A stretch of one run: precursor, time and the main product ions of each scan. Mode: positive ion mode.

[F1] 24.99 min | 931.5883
283.053;0.13  286.949;0.37  639.418;0.13  649.603;0.12  671.540;1.00  689.592;0.10
875.467;0.19  895.672;0.08  902.546;0.11  913.627;0.35

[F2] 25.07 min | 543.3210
333.123;0.20  357.123;0.16  375.134;0.24  389.185;0.56  401.185;0.14  413.185;0.16
427.238;0.08  431.195;1.00  457.247;0.09  487.255;0.18

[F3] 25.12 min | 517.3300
347.139;0.05  348.141;0.17  349.145;0.14  403.201;0.10  404.204;0.56  405.207;1.00
460.268;0.06  461.270;0.33  517.328;0.05

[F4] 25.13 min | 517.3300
403.225;0.02  404.231;0.07  405.229;0.03  459.360;0.15  460.302;1.00  461.245;0.54
461.897;0.02

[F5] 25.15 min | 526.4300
195.137;0.17  196.141;0.12  270.278;0.31  271.282;0.39  281.174;0.05  282.177;0.05
343.230;0.04  507.422;0.67  508.425;0.15  526.436;1.00

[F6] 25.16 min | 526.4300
195.116;0.03  270.288;0.17  271.289;0.21  272.303;0.02  281.173;0.03  282.169;0.03
507.488;1.00  508.487;0.23

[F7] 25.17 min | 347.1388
197.035;0.21  215.046;0.05  291.077;1.00  347.139;0.44

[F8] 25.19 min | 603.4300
163.088;0.19  239.163;0.25  240.174;0.18  265.195;0.35  289.204;0.20  290.204;0.21
319.228;0.20  345.240;0.67  346.251;1.00  528.494;0.20

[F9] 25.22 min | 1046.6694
550.019;0.20  746.381;0.53  791.614;0.21  847.227;0.29  947.499;0.27  959.016;0.19
989.810;0.27  1010.615;0.28  1011.447;0.25  1028.671;1.00

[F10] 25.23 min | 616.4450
329.304;0.20  341.402;0.15  515.497;0.38  517.438;0.16  560.297;0.18  580.383;0.28
581.484;0.20  598.330;1.00  599.373;0.63  607.632;0.33

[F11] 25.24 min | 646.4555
132.070;1.00  503.422;0.28  515.409;0.12  590.454;0.56  591.504;0.16  611.378;0.23
627.610;0.13  628.528;0.76  629.374;0.58  637.612;0.11

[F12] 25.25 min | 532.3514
391.402;0.07  420.148;0.05  474.300;0.17  475.278;0.26  476.285;1.00  497.407;0.05
513.378;0.07  514.371;0.23  515.319;0.18  532.349;0.14

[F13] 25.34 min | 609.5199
225.166;0.36  263.227;0.27  281.211;1.00  321.169;0.42  355.030;0.45  553.424;0.54
573.402;0.30  591.494;0.51  592.383;0.30  609.514;0.60

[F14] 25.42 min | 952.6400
711.370;0.20  749.421;0.11  766.483;0.33  767.439;0.70  805.521;0.24  822.549;0.35
823.511;1.00  861.576;0.10  879.568;0.14  917.631;0.14

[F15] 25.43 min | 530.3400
270.225;0.08  389.265;0.13  417.196;0.07  418.219;0.05  473.263;0.82  474.268;1.00
475.264;0.09  511.417;0.09  512.348;0.23  513.318;0.97

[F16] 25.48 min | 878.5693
183.953;0.21  550.425;0.08  568.322;1.00  594.321;0.08  693.538;0.09  791.401;0.10
842.559;0.11  860.567;0.56  861.619;0.22  878.563;0.22

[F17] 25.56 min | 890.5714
548.592;0.15  609.661;0.12  630.588;0.11  631.543;0.16  705.438;0.13  761.334;0.12
834.552;0.18  854.466;0.12  872.581;1.00  873.546;0.17

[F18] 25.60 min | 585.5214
203.106;0.23  241.085;0.09  269.168;0.83  271.177;0.12  281.188;0.20  287.189;0.16
297.108;1.00  298.114;0.74  299.228;0.14  353.273;0.09

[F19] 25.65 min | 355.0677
266.952;1.00  268.927;0.04  284.994;0.14  295.232;0.04  299.135;0.50  319.243;0.04
327.219;0.13  336.281;0.10  337.250;0.21  339.053;0.08

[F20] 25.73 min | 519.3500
387.206;0.28  388.210;1.00  389.213;0.82  406.220;0.34  407.223;0.31  444.272;0.49
445.275;0.61  462.282;0.38  463.286;0.53  519.350;0.24

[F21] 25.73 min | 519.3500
388.249;0.03  406.255;0.04  443.331;0.02  444.324;0.13  445.337;0.04  461.410;0.16
462.321;1.00  463.239;0.33  500.365;0.07  501.347;0.03

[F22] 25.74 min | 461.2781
331.154;0.03  387.219;0.25  405.195;1.00  405.808;0.04  425.289;0.03  443.268;0.21

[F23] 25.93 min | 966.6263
599.402;0.12  725.382;0.36  763.418;0.36  781.406;0.99  819.484;0.63  837.515;1.00
875.538;0.34  893.570;0.19  931.681;0.15  948.613;0.10

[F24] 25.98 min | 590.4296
265.231;0.06  303.179;0.20  313.211;0.22  314.346;0.21  328.296;0.06  449.477;0.07
476.323;0.12  534.341;0.09  572.396;0.20  573.404;1.00

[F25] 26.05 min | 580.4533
265.194;0.03  266.232;0.03  270.256;1.00  337.176;0.06  524.367;0.03  562.478;0.27

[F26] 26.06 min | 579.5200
239.199;0.08  240.212;0.10  265.241;0.14  266.242;0.19  267.261;0.10  270.276;1.00
322.289;0.05  337.214;0.06  561.468;0.05  562.503;0.37

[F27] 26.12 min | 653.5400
159.069;0.12  171.040;0.13  185.090;0.14  213.087;0.13  341.282;0.83  342.287;1.00
343.279;0.19  367.242;0.16  368.223;0.23  635.452;0.12

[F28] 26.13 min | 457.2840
271.113;0.05  272.090;0.06  327.041;0.04  328.089;0.08  384.232;0.04  397.311;0.03
401.232;0.52  421.278;0.04  439.334;0.08  457.287;1.00

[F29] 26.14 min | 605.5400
247.191;0.20  248.203;0.17  265.224;1.00  266.233;0.88  267.223;0.27  321.264;0.22
322.257;0.26  530.522;0.23  531.547;0.17  587.489;0.10

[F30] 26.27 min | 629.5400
203.122;0.03  204.107;0.03  269.176;0.05  270.183;0.06  271.184;0.03  341.272;0.67
342.264;1.00  343.257;0.45  344.229;0.03  396.276;0.02

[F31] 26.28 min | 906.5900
584.412;0.23  646.532;0.28  651.889;0.24  707.519;0.23  710.506;0.29  732.426;0.21
870.717;0.21  877.641;0.22  888.671;0.91  889.716;1.00

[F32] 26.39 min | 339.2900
95.079;0.20  121.095;0.19  135.076;0.23  149.117;0.17  247.211;0.53  265.242;1.00
282.151;0.15  283.139;0.64  321.281;0.42  323.204;0.22

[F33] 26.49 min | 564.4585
270.268;1.00  321.192;0.22  546.490;0.50

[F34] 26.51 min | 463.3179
196.978;0.08  290.176;0.06  407.248;0.52  417.397;0.06  425.289;0.17  427.350;0.09
435.308;0.06  445.355;1.00  446.324;0.18  448.358;0.10

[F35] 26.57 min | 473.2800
185.153;0.11  211.051;0.14  305.092;0.40  327.228;0.22  361.155;1.00  373.269;0.19
397.305;0.07  417.216;0.90  427.316;0.37  435.279;0.17

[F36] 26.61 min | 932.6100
286.918;0.98  627.561;0.21  672.751;0.17  747.424;0.18  859.596;0.21  876.497;0.20
903.612;0.24  914.606;1.00  915.721;0.21  932.617;0.48

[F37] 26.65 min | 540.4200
195.137;0.09  270.278;0.72  271.281;0.06  288.288;0.08  344.277;0.11  466.350;0.07
484.361;0.58  521.437;0.09  522.404;0.06  540.420;1.00

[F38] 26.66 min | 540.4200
270.249;0.38  271.224;0.09  281.135;0.08  288.265;0.08  344.262;0.14  466.371;0.11
484.368;1.00  521.495;0.20  522.419;0.40  523.401;0.10

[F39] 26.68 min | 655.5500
171.055;0.38  199.080;0.38  213.101;0.37  267.204;0.36  341.278;0.83  342.285;0.90
369.268;0.70  370.262;1.00  599.367;0.55  637.517;0.43

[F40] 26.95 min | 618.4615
265.221;0.21  279.227;0.26  341.298;0.15  342.285;0.26  343.301;0.23  531.357;0.66
543.634;0.10  562.333;0.13  600.461;1.00  601.449;0.46

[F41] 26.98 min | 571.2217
197.124;0.13  283.153;0.03  311.227;0.03  339.946;0.09  514.455;0.05  515.335;0.18
535.369;0.02  552.614;0.08  554.076;1.00  562.833;0.06

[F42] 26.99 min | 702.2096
184.021;0.49  364.242;0.52  371.117;0.44  429.171;0.44  445.153;0.60  666.648;0.24
667.334;0.44  683.683;0.36  684.519;1.00  685.522;0.62

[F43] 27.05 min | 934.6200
282.922;0.12  652.489;0.12  654.669;0.06  673.621;0.12  674.619;1.00  675.670;0.05
692.609;0.08  749.533;0.05  899.583;0.06  916.629;0.44

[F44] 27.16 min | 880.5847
184.050;0.24  570.449;0.97  621.537;0.23  739.519;0.10  793.510;0.41  824.504;0.12
826.823;0.12  844.706;0.20  862.534;1.00  863.507;0.16

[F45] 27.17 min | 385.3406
97.079;0.23  176.122;0.39  180.157;0.43  209.131;0.22  210.143;0.50  226.156;0.18
227.156;0.15  243.166;0.65  329.171;0.42  367.302;1.00

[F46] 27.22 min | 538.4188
270.232;0.54  282.230;0.11  283.233;0.14  288.251;0.11  295.139;0.10  467.395;0.09
509.445;0.06  519.302;0.08  520.399;1.00  521.348;0.18

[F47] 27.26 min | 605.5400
247.185;0.21  265.188;1.00  266.185;0.30  267.196;0.40  321.236;0.22  341.267;0.37
342.266;0.49  343.264;0.21  531.503;0.20  587.409;0.24

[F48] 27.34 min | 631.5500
267.213;0.22  268.210;0.19  272.190;0.16  289.200;0.21  290.217;0.25  342.271;0.20
345.256;0.73  346.258;1.00  347.269;0.21  556.561;0.21

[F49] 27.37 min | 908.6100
282.778;0.20  626.589;0.17  648.580;0.76  649.593;0.18  650.537;0.87  767.739;0.17
878.449;0.18  879.570;0.80  890.691;1.00  891.724;0.23

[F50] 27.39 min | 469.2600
399.185;0.46  413.218;0.04  433.263;1.00  433.925;0.04  451.341;0.04

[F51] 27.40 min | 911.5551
283.009;0.44  629.607;0.24  649.598;0.02  650.614;0.03  651.584;1.00  652.189;0.03
669.600;0.06

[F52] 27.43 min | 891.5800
539.455;0.10  629.665;0.25  630.596;0.37  631.611;1.00  831.690;0.11  835.477;0.06
862.705;0.21  873.612;0.54  874.649;0.15  891.585;0.24

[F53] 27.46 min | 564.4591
270.264;1.00  271.295;0.03  321.195;0.29  382.257;0.04  546.488;0.48  547.422;0.04

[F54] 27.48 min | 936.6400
676.577;0.25  694.400;0.19  695.408;0.23  732.472;0.13  733.475;0.26  750.511;0.53
751.466;1.00  789.571;0.13  807.509;0.26  901.669;0.19

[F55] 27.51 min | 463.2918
327.227;0.04  363.204;0.35  397.305;0.01  409.306;0.01  427.316;0.37  433.282;0.03
445.281;0.02  463.292;1.00

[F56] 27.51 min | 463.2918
197.004;0.03  363.166;0.69  407.214;0.07  427.301;1.00  433.259;0.09  445.313;0.15
446.142;0.03

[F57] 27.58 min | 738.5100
184.030;1.00  185.028;0.31  186.018;0.13  378.200;0.02  498.445;0.02  597.542;0.04
703.568;0.02  720.535;0.05  721.525;0.06

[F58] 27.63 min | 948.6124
527.286;0.10  731.484;0.11  763.421;0.19  801.439;0.25  819.468;1.00  857.622;0.09
875.532;0.22  913.612;0.19  930.585;0.22  931.670;0.23

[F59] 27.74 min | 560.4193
251.195;0.14  304.377;0.16  316.392;0.26  500.490;0.49  501.353;0.12  504.388;1.00
514.395;0.13  524.572;0.22  542.459;0.91  543.432;0.60

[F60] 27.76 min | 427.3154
327.200;1.00  345.225;0.06  370.255;0.02  371.217;0.10  397.294;0.16  408.300;0.02
409.307;0.22  427.313;0.96

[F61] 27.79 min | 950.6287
543.358;0.04  597.261;0.06  653.303;0.28  691.420;0.07  709.306;0.92  747.469;0.22
765.373;1.00  803.505;0.08  821.486;0.13  859.620;0.04

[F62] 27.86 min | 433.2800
98.984;0.01  315.227;0.02  321.124;0.06  327.228;0.05  351.204;0.01  363.204;0.27
376.173;0.01  377.186;0.09  397.305;0.32  433.282;1.00

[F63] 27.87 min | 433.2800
321.034;0.02  363.171;0.70  364.118;0.02  376.231;0.04  377.158;1.00  377.823;0.05
397.287;0.42  415.308;0.07  416.214;0.03

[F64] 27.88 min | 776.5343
184.027;0.07  496.395;0.03  577.542;1.00  578.189;0.05  591.579;0.49  758.608;0.48

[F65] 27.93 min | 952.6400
654.285;0.20  655.345;0.19  709.464;0.18  710.409;0.58  711.387;0.72  749.465;0.22
765.597;0.15  766.517;0.58  767.450;1.00  823.573;0.13

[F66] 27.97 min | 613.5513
171.052;0.12  203.118;0.32  269.146;1.00  271.176;0.15  287.191;0.27  309.211;0.23
327.249;0.68  381.325;0.15  557.322;0.32  595.382;0.28

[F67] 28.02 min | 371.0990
91.057;0.18  149.044;0.07  203.106;0.12  226.252;0.08  268.977;0.11  285.008;1.00
299.061;0.08  314.185;0.07  315.193;0.08  355.068;0.10

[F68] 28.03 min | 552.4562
133.085;0.02  195.137;0.04  270.241;0.01  281.173;0.02  298.309;0.22  316.319;0.02
324.215;0.02  342.226;0.06  534.449;0.11  552.460;1.00

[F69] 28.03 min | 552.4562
270.217;0.04  281.166;0.04  298.259;0.67  316.362;0.03  342.210;0.08  496.287;0.05
534.474;0.63  535.464;1.00

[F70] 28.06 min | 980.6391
259.246;0.35  637.487;0.24  747.371;0.23  785.576;0.51  803.653;0.42  841.622;0.84
859.436;0.67  897.665;1.00  915.683;0.25  962.839;0.61

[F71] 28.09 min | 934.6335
527.316;0.07  637.304;0.06  693.311;0.29  731.439;0.25  749.391;1.00  787.530;0.11
805.448;0.22  843.573;0.09  861.483;0.06  899.725;0.13

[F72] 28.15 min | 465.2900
327.227;0.02  363.205;0.01  364.207;0.03  365.201;0.31  427.315;0.22  428.318;0.02
429.323;0.03  435.279;0.04  447.280;0.02  465.290;1.00

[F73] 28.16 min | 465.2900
364.195;0.10  365.208;1.00  409.274;0.18  427.316;0.67  428.365;0.07  429.348;0.12
435.296;0.11  446.388;0.05  447.337;0.36  448.219;0.05

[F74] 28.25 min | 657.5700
201.077;0.22  203.107;0.36  204.109;0.28  341.275;0.58  342.272;0.62  371.268;0.71
372.254;1.00  373.254;0.25  639.497;0.26  657.571;0.82

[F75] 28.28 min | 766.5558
184.012;0.87  406.262;0.53  408.300;0.13  495.516;0.17  521.471;0.13  581.573;0.11
625.552;1.00  706.547;0.22  748.546;0.88  749.536;0.64

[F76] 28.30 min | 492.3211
133.003;0.11  239.113;0.26  240.130;0.11  286.305;0.11  342.314;0.14  386.428;0.09
435.178;0.09  436.293;0.45  474.390;0.38  475.312;1.00

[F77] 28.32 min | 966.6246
613.260;0.16  669.292;0.45  707.495;0.08  725.352;1.00  763.499;0.17  781.386;0.84
819.550;0.11  837.540;0.14  948.601;0.14  949.642;0.04

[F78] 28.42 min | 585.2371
211.156;0.25  297.162;0.06  298.246;0.04  325.302;0.02  339.977;0.17  528.500;0.02
529.384;0.05  566.413;0.03  567.589;0.14  568.241;1.00

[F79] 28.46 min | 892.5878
501.192;0.29  557.240;0.32  651.281;0.22  689.395;0.29  707.322;0.77  745.452;0.50
763.371;1.00  801.513;0.25  819.428;0.50  857.589;0.13

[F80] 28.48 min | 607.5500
247.227;0.09  248.221;0.09  265.222;0.43  266.230;0.45  267.229;0.24  268.229;0.16
322.271;0.12  532.546;0.12  589.491;0.47  607.557;1.00

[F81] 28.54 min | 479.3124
237.081;0.23  293.143;0.82  423.280;1.00  424.256;0.04  443.330;0.02  461.339;0.10
462.303;0.02

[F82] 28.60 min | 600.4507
263.125;0.07  269.198;0.08  270.250;0.09  313.248;1.00  314.240;0.60  488.258;0.04
543.360;0.17  544.360;0.66  582.320;0.30  583.391;0.20

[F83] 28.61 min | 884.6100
184.002;0.16  282.971;0.18  603.563;0.09  605.629;0.14  624.574;0.16  625.632;0.17
848.672;0.16  856.643;0.13  866.614;1.00  867.637;0.15

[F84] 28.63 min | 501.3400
191.142;0.74  388.209;0.11  389.214;0.22  401.178;0.22  427.239;0.11  444.272;0.26
445.276;1.00  463.293;0.18  465.289;0.19  471.378;0.09

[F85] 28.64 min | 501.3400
443.339;0.14  444.307;1.00  445.282;0.84

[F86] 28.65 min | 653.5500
171.049;0.19  267.194;0.20  313.221;0.19  341.275;1.00  342.239;0.25  367.322;0.35
369.249;0.53  597.326;0.45  635.489;0.37  653.552;0.81

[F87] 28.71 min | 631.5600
291.250;0.13  341.311;0.78  342.309;1.00  343.304;0.30  345.290;0.12  346.279;0.16
347.295;0.20  557.540;0.09  613.538;0.11  614.413;0.10

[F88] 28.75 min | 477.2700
221.128;0.06  295.231;0.04  341.343;0.08  365.262;0.06  420.243;0.24  421.230;1.00
441.499;0.04  459.393;0.35  460.303;0.23  462.397;0.06

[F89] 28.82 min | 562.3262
206.105;0.31  252.105;0.55  255.064;0.21  311.135;0.37  316.270;0.34  328.137;0.66
503.412;0.30  506.299;1.00  516.319;0.86  544.430;0.50

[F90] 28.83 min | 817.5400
184.014;0.32  265.149;0.12  605.573;0.11  606.575;0.75  630.598;0.25  631.613;0.19
632.590;1.00  782.545;0.09  799.605;0.44  800.568;0.11

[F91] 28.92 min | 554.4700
270.259;0.02  298.244;0.06  299.260;0.07  300.272;0.04  413.254;0.04  498.467;0.06
535.477;0.05  536.459;0.41  537.481;0.04  554.469;1.00

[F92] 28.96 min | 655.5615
203.084;0.27  267.178;0.22  297.182;0.23  341.253;0.80  369.285;0.45  371.261;0.89
599.353;0.31  637.390;0.32  638.335;0.36  655.568;1.00

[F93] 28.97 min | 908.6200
227.114;0.70  255.191;0.85  282.985;0.23  648.594;1.00  650.464;0.42  779.432;0.16
873.709;0.16  879.651;0.21  890.555;0.56  891.674;0.44

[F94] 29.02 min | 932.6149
287.080;0.36  525.344;0.18  635.343;0.21  672.814;0.11  691.427;0.24  876.726;0.13
896.561;0.15  897.680;0.11  914.767;1.00  915.928;0.37

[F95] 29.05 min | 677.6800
184.015;0.20  185.000;0.05  321.370;0.06  338.327;0.51  339.326;1.00  340.296;0.54
603.450;0.05  621.381;0.09  659.547;0.07  660.541;0.08

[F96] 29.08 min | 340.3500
213.189;0.02  241.219;0.04  255.239;0.04  269.253;0.04  283.248;0.04  304.304;0.54
305.309;0.08  321.391;0.03  322.310;1.00  323.291;0.15

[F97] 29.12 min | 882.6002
184.037;0.21  283.055;0.26  544.361;0.36  622.586;0.67  795.629;0.35  822.517;0.19
846.456;0.25  864.634;1.00  865.696;0.45  873.917;0.22

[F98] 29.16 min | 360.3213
164.093;0.01  271.067;0.01  304.186;0.16  317.214;0.01  325.237;0.01  332.318;0.01
341.328;0.04  342.241;0.19  343.196;0.05  360.324;1.00

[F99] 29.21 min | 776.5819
183.997;0.49  577.535;0.47  591.525;0.89  592.225;0.04  758.586;1.00

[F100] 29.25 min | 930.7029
286.973;0.30  670.500;0.21  870.623;0.16  874.783;0.11  886.767;0.11  894.669;0.14
895.734;0.16  902.790;0.08  912.730;1.00  913.739;0.25

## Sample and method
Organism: Homo sapiens
Acquired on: LTQ Orbitrap Velos
Preparation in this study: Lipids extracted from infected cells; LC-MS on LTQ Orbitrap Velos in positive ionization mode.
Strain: 2B4
Dose: MOI 5
Method: lipidomics, positive ionization, LTQ Orbitrap Velos
Material: cells
Time: 0 h post-infection
Treatment: icSARS-CoV infection
Project: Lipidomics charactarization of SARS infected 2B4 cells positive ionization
